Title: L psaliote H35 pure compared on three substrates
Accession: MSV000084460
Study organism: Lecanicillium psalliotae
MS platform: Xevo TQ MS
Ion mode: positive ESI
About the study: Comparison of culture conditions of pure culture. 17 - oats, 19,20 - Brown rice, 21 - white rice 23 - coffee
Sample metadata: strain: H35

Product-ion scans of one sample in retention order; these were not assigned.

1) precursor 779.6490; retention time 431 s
86.0958 = 71
125.0011 = 62
184.0732 = 999

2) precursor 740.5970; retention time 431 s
599.5032 = 999
600.5088 = 427
601.5168 = 153

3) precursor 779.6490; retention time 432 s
86.0964 = 65
184.0731 = 999

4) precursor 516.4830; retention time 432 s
121.0582 = 97
121.0664 = 316
122.0664 = 23
138.0956 = 66
192.8068 = 34
227.1716 = 27
283.2201 = 36
303.7927 = 22
334.8194 = 40
355.2381 = 26
464.9173 = 22
480.0080 = 39
513.0400 = 78
516.4780 = 999

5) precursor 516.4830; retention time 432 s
77.0372 = 20
103.0578 = 40
121.0642 = 252
122.0670 = 31
138.0946 = 17
193.0457 = 30
218.0829 = 21
265.0766 = 49
277.2336 = 18
299.1198 = 20
355.0493 = 20
393.3732 = 17
419.2123 = 38
516.4775 = 999

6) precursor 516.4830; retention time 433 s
93.0748 = 59
103.0531 = 56
103.1332 = 144
103.8738 = 104
121.0643 = 999
122.0660 = 93
138.0854 = 85
138.0953 = 53
177.1116 = 48
309.0956 = 62
376.9464 = 65
422.4413 = 51
429.2144 = 133
439.2267 = 85

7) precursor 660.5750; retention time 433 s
659.5226 = 999
659.5923 = 7
660.5263 = 584

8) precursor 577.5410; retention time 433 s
95.0810 = 603
135.1248 = 476
144.8150 = 491
245.2108 = 476
263.2404 = 491
279.2359 = 697
295.2726 = 365
298.2776 = 634
301.2151 = 396
313.2797 = 825
314.2886 = 476
321.2769 = 412
525.3043 = 999
560.4401 = 365

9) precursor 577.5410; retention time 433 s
67.0529 = 602
71.0867 = 353
81.0736 = 397
119.0904 = 323
163.1496 = 367
165.1725 = 382
175.1362 = 293
240.2320 = 470
247.2390 = 735
263.0300 = 323
273.7918 = 322
297.1789 = 323
401.9756 = 999
471.3677 = 382

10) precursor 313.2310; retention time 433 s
81.0707 = 216
85.0966 = 136
95.0783 = 329
95.0872 = 652
109.0957 = 143
116.9987 = 205
138.1357 = 155
187.1421 = 999
257.2491 = 819
258.2397 = 757
264.7639 = 155
271.2898 = 205
286.3269 = 136
297.2262 = 422

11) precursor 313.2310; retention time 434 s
81.0680 = 377
109.1000 = 513
124.1235 = 459
159.1528 = 405
165.1672 = 648
170.1028 = 432
239.2386 = 999
271.2769 = 459
273.0609 = 540
285.2567 = 729

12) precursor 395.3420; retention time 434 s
55.0315 = 309
73.0911 = 299
133.9214 = 865
147.1137 = 999
161.1303 = 422
175.1465 = 515
185.1319 = 371
189.1665 = 505
203.1779 = 278
229.0286 = 268
229.1840 = 298
262.8141 = 412
339.2893 = 329
389.8017 = 319

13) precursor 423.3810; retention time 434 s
81.0717 = 324
105.0710 = 701
119.0848 = 649
147.1163 = 662
149.1307 = 325
175.1492 = 415
189.1573 = 999
190.1727 = 350
203.1796 = 347
231.2092 = 376
241.1838 = 324
283.2447 = 740
341.3218 = 415
353.3076 = 324

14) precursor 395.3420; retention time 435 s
73.0254 = 260
92.0600 = 520
227.0499 = 375
227.0930 = 354
233.2239 = 291
282.1029 = 250
297.2562 = 999
298.2656 = 385
299.2811 = 291
311.2659 = 270
338.2347 = 219
340.3112 = 415
376.3712 = 229
379.3300 = 250

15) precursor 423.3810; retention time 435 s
95.0843 = 908
97.1005 = 545
109.0963 = 545
136.1200 = 581
175.1478 = 850
187.1516 = 527
190.0285 = 636
205.1913 = 728
257.2272 = 927
299.2419 = 708
325.2924 = 690
341.3201 = 672
348.2780 = 999
407.3350 = 545

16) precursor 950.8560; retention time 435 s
223.1353 = 185
319.2349 = 189
333.2347 = 178
472.4647 = 154
486.3687 = 259
602.5076 = 154
653.4639 = 999
653.4880 = 305
655.4840 = 333
671.4881 = 286
738.5236 = 316
793.5779 = 185
862.6323 = 205
928.1318 = 212

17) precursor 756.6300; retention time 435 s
71.0850 = 46
86.0971 = 86
124.9997 = 44
184.0718 = 999
185.0751 = 65
475.2719 = 69
601.5258 = 134
602.5206 = 65
712.5627 = 57

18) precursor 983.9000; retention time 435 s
95.0844 = 750
351.1539 = 486
351.2403 = 539
386.1734 = 790
493.3922 = 608
617.5443 = 952
618.5139 = 999
619.5173 = 851
652.4683 = 547
686.4957 = 567
687.5468 = 504
693.4686 = 547
827.7587 = 769
853.9606 = 769

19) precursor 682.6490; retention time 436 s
73.0426 = 333
187.1491 = 293
221.0776 = 757
267.0009 = 313
272.8768 = 747
281.0588 = 333
297.1056 = 282
328.3250 = 323
335.7027 = 313
341.0095 = 999
342.0141 = 373
355.0573 = 383
429.0762 = 874
682.6479 = 303

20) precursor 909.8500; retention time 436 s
179.1441 = 202
247.1971 = 999
291.1881 = 313
331.2347 = 545
521.4513 = 504
539.4697 = 313
613.4921 = 482
615.4999 = 424
616.4839 = 403
618.5120 = 232
629.4769 = 424
631.4915 = 832
891.6926 = 560
892.6973 = 938

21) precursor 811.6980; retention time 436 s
145.0265 = 461
249.1855 = 461
277.2270 = 538
337.2802 = 584
338.1779 = 538
481.3950 = 876
531.3846 = 430
556.4237 = 999
583.3946 = 615
600.5153 = 384
639.4799 = 584
643.4449 = 691
695.4811 = 400
712.5190 = 492

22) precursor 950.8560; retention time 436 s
79.0560 = 193
93.0635 = 350
149.1354 = 216
336.2432 = 216
485.3251 = 158
533.4180 = 234
587.4385 = 216
638.4918 = 175
640.4721 = 193
653.4732 = 999
654.4726 = 641
655.4952 = 736
671.4951 = 158
849.6342 = 193

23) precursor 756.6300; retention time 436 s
60.0788 = 310
124.9992 = 117
157.0899 = 95
184.0744 = 999
185.0738 = 283
249.1855 = 82
249.2635 = 108
283.2597 = 108
475.3045 = 89
497.2813 = 108
587.4658 = 136
600.5073 = 247
601.5118 = 260
672.5296 = 86

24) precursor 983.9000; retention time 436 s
153.1267 = 480
245.2120 = 579
301.2519 = 620
313.2760 = 519
339.2944 = 599
347.1830 = 480
351.1725 = 500
403.2627 = 519
408.2031 = 620
616.4915 = 519
619.5336 = 540
655.4741 = 879
687.5046 = 559
898.6497 = 999

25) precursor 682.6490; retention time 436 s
163.1456 = 210
181.8020 = 612
264.2410 = 226
341.0202 = 849
341.0436 = 310
343.0157 = 370
355.0521 = 208
355.0716 = 589
359.2523 = 218
429.0904 = 214
430.0895 = 242
621.5356 = 298
636.3915 = 999
667.5200 = 258

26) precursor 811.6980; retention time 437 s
95.0867 = 500
137.0934 = 519
177.0578 = 999
208.0926 = 919
307.2467 = 620
339.2946 = 604
350.2442 = 679
475.3725 = 879
531.3868 = 739
629.4791 = 599
642.5392 = 500
652.4620 = 460
765.2471 = 620
777.1667 = 979

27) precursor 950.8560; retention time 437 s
152.1492 = 83
525.3452 = 83
598.5014 = 93
606.5368 = 97
613.4584 = 197
653.4725 = 999
654.4818 = 170
669.4583 = 83
671.4764 = 227
672.4885 = 226
820.6080 = 101
834.6351 = 104
862.6108 = 97
867.7103 = 101

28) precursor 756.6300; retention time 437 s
86.0951 = 131
95.0848 = 41
123.1180 = 64
184.0723 = 999
469.3515 = 87
574.5388 = 112
601.5253 = 64
602.5073 = 61
671.5249 = 58
739.6382 = 43

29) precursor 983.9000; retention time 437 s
219.0310 = 273
301.9167 = 369
351.2409 = 452
370.0709 = 357
499.3073 = 345
508.3888 = 392
633.9873 = 452
653.4630 = 285
654.4550 = 571
657.4716 = 464
687.5060 = 999
783.5561 = 333
867.6484 = 309
869.2996 = 987

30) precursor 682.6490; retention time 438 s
293.2204 = 264
300.2019 = 248
339.2864 = 256
341.0084 = 656
341.0230 = 999
355.0727 = 330
383.2188 = 287
400.9854 = 520
425.2862 = 419
429.0817 = 608
430.0722 = 380
601.5250 = 450
664.5624 = 403
667.4902 = 318

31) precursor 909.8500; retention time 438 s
229.1806 = 348
245.1864 = 945
277.2123 = 224
287.2735 = 255
349.1865 = 404
387.3672 = 252
517.4183 = 380
598.4891 = 790
599.4948 = 411
613.4738 = 342
615.4984 = 999
629.4667 = 602
891.7114 = 330
893.7179 = 436

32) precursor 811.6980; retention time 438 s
60.0841 = 462
256.2171 = 183
309.2988 = 999
340.2944 = 149
457.3498 = 197
515.3601 = 652
532.4080 = 285
600.4964 = 238
640.4952 = 177
682.5117 = 177
768.2634 = 177
793.6466 = 197
794.6397 = 163
809.6019 = 231

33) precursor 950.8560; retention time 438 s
320.2169 = 223
491.3611 = 238
531.3776 = 200
599.5151 = 226
637.4687 = 161
653.4643 = 999
654.4656 = 506
654.4946 = 340
655.4717 = 246
656.4789 = 177
822.6238 = 161
832.6107 = 192
931.9393 = 384
933.6106 = 354

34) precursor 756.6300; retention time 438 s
86.1055 = 92
125.0053 = 46
145.1037 = 88
184.0722 = 999
280.2571 = 53
335.2515 = 106
473.3681 = 48
481.4019 = 51
481.4371 = 61
535.4354 = 53
601.5087 = 88
601.5401 = 108
658.5016 = 75
671.4972 = 70

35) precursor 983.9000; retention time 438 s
313.1157 = 400
351.2584 = 999
436.3550 = 599
559.3757 = 450
575.5070 = 400
600.5258 = 599
642.4346 = 483
649.5309 = 583
653.4972 = 483
656.4811 = 633
685.4974 = 483
687.5125 = 766
895.6125 = 433
944.9699 = 450

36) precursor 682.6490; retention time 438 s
83.0895 = 999
207.0379 = 437
221.0898 = 712
221.1759 = 575
295.1187 = 437
341.0121 = 961
341.0297 = 579
342.0103 = 687
355.0663 = 650
401.3056 = 500
429.0922 = 824
431.0829 = 737
554.3223 = 487
601.5209 = 462

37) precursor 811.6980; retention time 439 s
177.0574 = 220
320.2716 = 248
339.2922 = 303
478.7950 = 255
515.3633 = 220
517.3745 = 234
543.4771 = 193
599.5125 = 999
616.5129 = 275
641.5388 = 248
693.4503 = 200
792.6312 = 214
793.6277 = 262
794.6433 = 289

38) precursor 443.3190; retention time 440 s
185.1324 = 954
190.2116 = 295
229.1629 = 386
277.2132 = 613
353.3821 = 999
382.6858 = 498
399.3552 = 976
429.3348 = 522

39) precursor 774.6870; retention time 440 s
140.0759 = 168
151.1541 = 103
184.0724 = 180
222.2285 = 50
239.2422 = 73
265.2550 = 66
313.2731 = 968
314.2792 = 136
339.2897 = 961
340.2916 = 223
340.3063 = 117
577.5192 = 999
578.5259 = 216
756.5580 = 67

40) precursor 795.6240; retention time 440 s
129.0979 = 278
184.0691 = 999
184.0799 = 815
202.0412 = 180
209.0787 = 180
282.1581 = 139
377.4493 = 222
479.3420 = 185
509.3675 = 157
513.3530 = 204
514.3928 = 176
515.4041 = 319
778.6045 = 120
790.5143 = 231

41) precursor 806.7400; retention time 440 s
154.1252 = 150
245.2220 = 230
262.2226 = 183
262.2451 = 921
262.2566 = 999
325.2495 = 227
626.2877 = 227
626.5820 = 784
628.5883 = 407
628.6161 = 189
629.5931 = 250
644.6062 = 415
646.9833 = 301
677.5574 = 224

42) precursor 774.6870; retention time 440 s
184.0726 = 205
240.2322 = 50
247.2474 = 50
313.2726 = 705
314.2663 = 55
314.2792 = 104
339.2898 = 999
340.2889 = 150
357.2655 = 41
447.3057 = 67
577.5237 = 598
578.5241 = 332
579.5259 = 72
647.4672 = 57

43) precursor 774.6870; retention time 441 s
95.0844 = 43
184.0664 = 344
184.0820 = 137
257.2485 = 66
313.2714 = 999
314.2815 = 91
339.2881 = 456
577.5159 = 656
577.5596 = 47
578.5250 = 330
579.5305 = 105
716.5277 = 81
755.6048 = 52
756.5544 = 52

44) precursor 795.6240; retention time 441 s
175.1456 = 104
184.0720 = 999
187.1475 = 198
279.2368 = 94
335.2271 = 104
439.3863 = 113
457.3710 = 113
489.3502 = 236
517.1912 = 156
523.3480 = 170
614.4790 = 104
615.4835 = 99
674.4490 = 363
710.5875 = 156

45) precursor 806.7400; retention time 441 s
250.2518 = 80
262.2504 = 999
263.2523 = 150
280.2615 = 71
347.3476 = 57
493.3873 = 74
494.4101 = 57
614.5986 = 95
615.6078 = 55
626.5832 = 500
628.6077 = 223
629.5974 = 118
711.5192 = 60
746.4685 = 146

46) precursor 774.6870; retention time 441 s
97.1044 = 86
109.0983 = 114
184.0645 = 55
184.0751 = 130
313.2740 = 471
313.2981 = 68
314.2686 = 79
314.2819 = 96
339.2851 = 999
340.2869 = 161
577.5224 = 724
578.5155 = 240
579.5150 = 67
579.5337 = 87

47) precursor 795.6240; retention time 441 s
81.0702 = 144
86.0932 = 228
184.0714 = 999
263.2340 = 222
279.2262 = 240
339.2855 = 258
477.3470 = 156
482.3559 = 144
486.3238 = 216
514.4019 = 286
515.4112 = 144
520.3560 = 294
618.5798 = 204
657.4982 = 222

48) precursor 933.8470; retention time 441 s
155.1946 = 147
319.2250 = 199
525.7938 = 359
531.5908 = 193
549.0333 = 248
637.4802 = 999
638.4815 = 859
639.4845 = 218
653.4730 = 844
654.4786 = 163
667.8805 = 193
753.8835 = 237
805.4169 = 182
915.6238 = 286

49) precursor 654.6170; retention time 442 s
149.1346 = 82
245.2285 = 66
263.2353 = 54
337.2682 = 157
339.2882 = 999
340.2887 = 109
355.2775 = 149
477.3842 = 227
493.3902 = 120
601.5109 = 596
602.5226 = 249
619.5292 = 359
620.5159 = 80
620.5350 = 145

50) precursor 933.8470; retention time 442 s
77.0948 = 128
545.4227 = 120
612.4767 = 142
637.4818 = 999
638.4472 = 180
638.4852 = 451
638.6124 = 114
653.4641 = 534
653.4924 = 221
654.4646 = 168
773.6381 = 112

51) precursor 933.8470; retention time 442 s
169.0937 = 143
491.3987 = 119
637.4815 = 999
638.4865 = 339
653.4788 = 391
654.4765 = 243

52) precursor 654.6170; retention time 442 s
95.0872 = 101
237.1675 = 72
339.2906 = 999
340.2896 = 176
340.3055 = 69
355.2803 = 124
477.4009 = 92
480.3863 = 48
493.3918 = 62
601.5235 = 290
602.5239 = 269
619.5215 = 246
620.5453 = 63
621.5317 = 50

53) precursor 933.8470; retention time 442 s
637.4810 = 999
637.5157 = 143
638.4897 = 778
653.4720 = 646
654.4919 = 206
655.5089 = 266
931.7881 = 154

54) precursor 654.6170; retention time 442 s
265.2475 = 128
337.2840 = 122
339.2864 = 999
340.2881 = 125
355.2820 = 71
477.3907 = 274
601.5148 = 440
602.4987 = 118
602.5231 = 207
619.5096 = 154
619.5386 = 151
620.1232 = 120
620.5211 = 154
639.6056 = 76

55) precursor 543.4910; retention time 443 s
119.0877 = 193
135.1148 = 169
190.9141 = 179
229.2026 = 154
245.8612 = 126
261.2127 = 281
409.9833 = 123
484.9605 = 225
507.4477 = 177
507.4664 = 152
508.4562 = 161
525.4689 = 999
526.4903 = 424
527.4805 = 218

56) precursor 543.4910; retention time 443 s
121.0618 = 195
129.0645 = 315
184.0779 = 967
206.1992 = 141
245.2222 = 304
261.2192 = 151
265.2176 = 163
289.2597 = 157
497.4662 = 163
504.4492 = 228
508.4521 = 190
525.4682 = 999
526.4548 = 567
526.4803 = 397

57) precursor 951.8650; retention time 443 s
275.1998 = 176
353.2393 = 418
480.9398 = 227
653.4728 = 999
654.4789 = 359
655.4805 = 223
670.4683 = 248
671.4949 = 465
695.1211 = 273
736.9123 = 441
908.9791 = 231
919.7958 = 315
949.6895 = 251
949.7365 = 422

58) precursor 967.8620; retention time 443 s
91.0566 = 205
107.0829 = 254
133.0633 = 290
350.2937 = 265
353.2286 = 418
371.1787 = 999
432.2762 = 273
636.3625 = 213
671.4846 = 270
683.4408 = 248
720.0971 = 231
853.6356 = 316
896.6180 = 265
949.6992 = 231

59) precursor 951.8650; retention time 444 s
353.2375 = 212
653.4509 = 250
653.4817 = 360
654.4747 = 999
654.5014 = 245
655.4853 = 431
655.8967 = 509
671.4795 = 254
671.5026 = 220
672.4859 = 269
673.5023 = 304
862.6004 = 226
949.6981 = 319
949.7334 = 424

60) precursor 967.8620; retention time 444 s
353.2242 = 523
409.2611 = 553
574.3266 = 446
600.5205 = 538
615.5047 = 538
617.5073 = 523
639.4690 = 429
639.4967 = 388
655.4791 = 507
670.4839 = 600
687.4839 = 655
725.4658 = 461
965.6444 = 492
967.8679 = 999
